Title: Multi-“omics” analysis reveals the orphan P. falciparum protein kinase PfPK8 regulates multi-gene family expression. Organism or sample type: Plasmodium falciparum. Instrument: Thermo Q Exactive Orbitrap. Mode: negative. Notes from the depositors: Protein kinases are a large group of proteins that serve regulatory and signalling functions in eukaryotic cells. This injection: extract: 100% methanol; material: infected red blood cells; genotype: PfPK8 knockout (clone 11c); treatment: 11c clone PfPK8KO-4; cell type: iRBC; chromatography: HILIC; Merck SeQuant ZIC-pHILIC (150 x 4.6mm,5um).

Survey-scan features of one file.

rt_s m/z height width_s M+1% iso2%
665 101.024 5.9e4 101 - -
665 99.045 5.0e4 93 - -
666 160.949 8.4e4 80 - -
666 167.058 7.5e4 81 - -
666 361.136 5.3e4 15 - -
667 227.104 1.7e5 16 - -
667 396.188 8.2e4 16 24 -
667 267.096 7.8e4 18 - -
667 152.996 7.4e4 22 - -
668 293.114 1.2e5 20 17 -
670 370.102 5.3e4 15 - -
671 189.088 2.8e5 18 10 -
671 165.570 1.6e5 18 - -
672 784.150 2.5e5 16 34 10
672 354.129 2.2e5 18 17 -
672 570.243 5.1e4 17 - -
673 369.250 1.1e5 83 - -
673 314.136 6.6e4 16 - -
673 91.022 5.1e4 98 - -
674 296.136 2.7e5 16 14 -
674 193.072 8.3e4 85 - -
675 423.152 8.5e4 16 - -
675 130.097 7.9e4 11 - -
676 242.078 8.2e4 18 - -
676 130.077 7.7e4 8 - -
676 334.152 5.8e4 20 - -
676 391.571 4.8e4 14 - -
677 130.095 6.1e4 10 - -
678 741.498 1.9e5 72 - -
678 206.047 8.1e4 77 - -
678 453.335 8.0e4 73 - -
679 130.100 5.3e4 13 - -
680 679.503 8.6e4 77 - -
680 376.116 7.4e4 18 - -
681 513.210 3.7e5 16 31 6
682 247.068 5.5e4 18 - -
683 260.133 5.7e4 15 - -
683 397.220 5.5e4 16 - -
684 226.164 1.0e5 90 - -
684 299.086 8.8e4 24 - -
684 229.156 6.6e4 82 - -
685 678.500 3.3e5 84 - -
685 207.075 1.7e5 17 - -
685 423.186 7.5e4 14 - -
685 863.571 7.4e4 12 49 -
685 417.163 7.3e4 14 - -
685 672.337 6.8e4 13 41 -
685 637.430 6.3e4 15 43 -
686 269.076 1.2e5 18 - -
686 893.608 9.3e4 17 58 -
686 251.065 7.1e4 22 - -
687 112.978 1.3e5 20 - -
687 302.136 6.1e4 33 - -
687 281.075 5.5e4 17 - -
688 171.078 1.6e5 19 - -
688 426.191 7.0e4 14 29 -
688 469.205 6.8e4 17 - -
689 260.089 4.0e5 15 12 -
689 667.440 9.9e4 17 - -
689 617.355 7.2e4 50 37 -
689 255.110 6.1e4 20 - -
690 353.158 2.4e5 14 22 -
691 177.040 1.2e5 34 - -
691 653.331 1.0e5 22 35 -
691 483.319 5.4e4 104 - -
692 294.179 6.3e4 117 - -
693 148.044 4.7e5 13 - -
694 241.038 1.0e5 14 - -
695 112.977 1.3e5 7 - -
695 699.479 5.0e4 73 - -
696 225.065 3.4e5 15 13 -
696 444.210 2.2e5 17 20 -
696 534.197 1.2e5 13 - -
696 414.170 9.8e4 15 24 -
697 149.046 9.9e4 30 - -
697 265.057 7.5e4 14 - -
697 105.019 5.7e4 26 - -
698 562.119 6.9e4 13 - -
698 138.942 4.8e4 74 - -
700 112.995 8.9e4 13 - -
701 140.978 5.5e4 66 - -
702 389.168 8.5e4 19 21 -
702 496.216 5.2e4 19 27 -
704 245.114 2.9e5 19 - -
704 216.099 9.0e4 16 - -
704 152.018 8.3e4 56 - -
705 321.049 5.7e4 36 - -
705 188.939 5.5e4 34 - -
706 181.072 3.7e5 76 - -
706 473.311 5.9e4 72 - -
707 892.406 2.1e5 14 52 14
707 445.699 1.5e5 11 40 -
707 296.797 1.2e5 11 - -
707 112.979 6.9e4 6 - -
707 275.068 5.7e4 18 - -
708 855.364 7.0e4 14 47 -
708 326.119 4.7e4 43 - -
709 112.994 1.5e5 8 - -
709 243.082 7.6e4 12 - -
710 110.036 2.0e5 12 - -
710 116.960 1.4e5 82 - -
710 144.975 1.2e5 82 - -
710 246.109 9.5e4 17 - -
710 122.968 9.2e4 73 - -
710 297.131 7.6e4 12 33 -
710 254.090 5.4e4 14 - -
711 173.082 1.1e5 19 - -
711 264.060 1.0e5 13 - -
711 279.233 8.1e4 123 - -
711 250.037 5.0e4 77 - -
712 718.306 2.3e5 15 38 -
712 233.066 1.6e5 17 - -
712 358.649 7.3e4 14 - -
712 188.545 6.0e4 12 - -
712 291.121 5.7e4 22 - -
712 255.048 5.3e4 12 - -
713 393.164 5.3e4 18 - -
714 247.081 1.0e5 13 - -
714 729.342 4.8e4 16 - -
715 378.098 3.1e5 14 15 6
715 112.992 7.8e4 21 - -
716 287.052 3.9e5 12 12 -
716 112.977 1.3e5 4 - -
716 168.050 7.4e4 82 - -
716 227.065 4.8e4 15 - -
717 337.104 1.6e5 14 20 -
717 112.996 8.9e4 13 - -
717 184.968 5.6e4 35 - -
718 100.985 3.0e5 83 - -
718 121.029 3.0e5 106 11 -
718 119.050 6.1e4 95 - -
720 359.157 1.8e5 22 21 -
720 378.134 1.0e5 14 23 -
722 347.120 5.0e4 16 - -
723 269.042 4.9e4 12 - -
724 145.062 2.7e5 19 - -
724 112.978 1.6e5 15 - -
724 136.033 7.8e4 16 - -
725 92.928 1.2e5 4 - -
725 121.041 6.0e4 107 - -
725 224.013 5.4e4 11 - -
727 403.556 1.4e5 11 28 -
727 118.952 5.3e4 10 - -
727 309.074 5.2e4 12 - -
728 169.834 6.6e4 21 - -
728 167.837 5.8e4 26 - -
729 808.119 1.9e5 13 32 15
729 531.255 1.6e5 14 25 99
729 505.213 5.9e4 11 - -
729 254.698 5.1e4 13 38 -
729 771.433 4.8e4 10 - -
730 96.959 5.0e4 20 - -
732 197.808 3.0e5 4 - -
732 195.811 2.5e5 4 - -
732 504.210 1.9e5 15 - -
732 199.805 1.6e5 4 - -
733 757.423 1.6e5 14 48 -
733 201.077 7.9e4 18 - -
733 491.307 7.2e4 38 - -
734 245.114 3.5e5 19 10 -
734 759.422 1.8e5 13 34 -
734 112.994 1.6e5 22 - -
734 98.973 1.4e5 10 - -
734 290.088 1.3e5 21 - -
734 140.919 7.6e4 21 - -
734 487.380 5.2e4 20 - -
734 260.998 5.0e4 7 - -
735 216.099 1.9e5 14 - -
735 134.895 1.6e5 54 - -
736 241.094 2.3e5 19 - -
736 717.476 1.2e5 30 - -
736 303.933 5.4e4 12 - -
736 187.061 5.1e4 10 - -
736 262.996 4.9e4 7 - -
737 211.001 1.4e5 13 - -
737 188.016 1.0e5 13 - -
737 405.108 9.7e4 11 - -
737 256.059 7.9e4 22 - -
737 407.224 7.6e4 23 - -
738 112.976 1.8e5 11 - -
738 519.295 6.5e4 24 - -
738 475.306 5.0e4 19 - -
739 389.168 4.6e5 17 - -
739 94.925 4.2e5 12 - -
739 299.136 3.0e5 15 - -
739 186.019 2.7e5 14 - -
739 242.140 9.3e4 115 - -
739 436.230 7.0e4 30 - -
739 301.936 5.2e4 12 - -
739 411.149 4.8e4 10 - -
740 221.994 1.1e5 11 - -
740 142.917 8.0e4 21 - -
740 642.347 6.5e4 10 - -
740 554.222 5.4e4 12 - -
740 729.467 5.3e4 12 - -
741 199.805 3.3e5 4 - -
741 335.113 1.7e5 13 11 -
741 247.061 9.8e4 45 - -
741 286.188 5.3e4 15 - -
741 170.997 5.0e4 13 - -
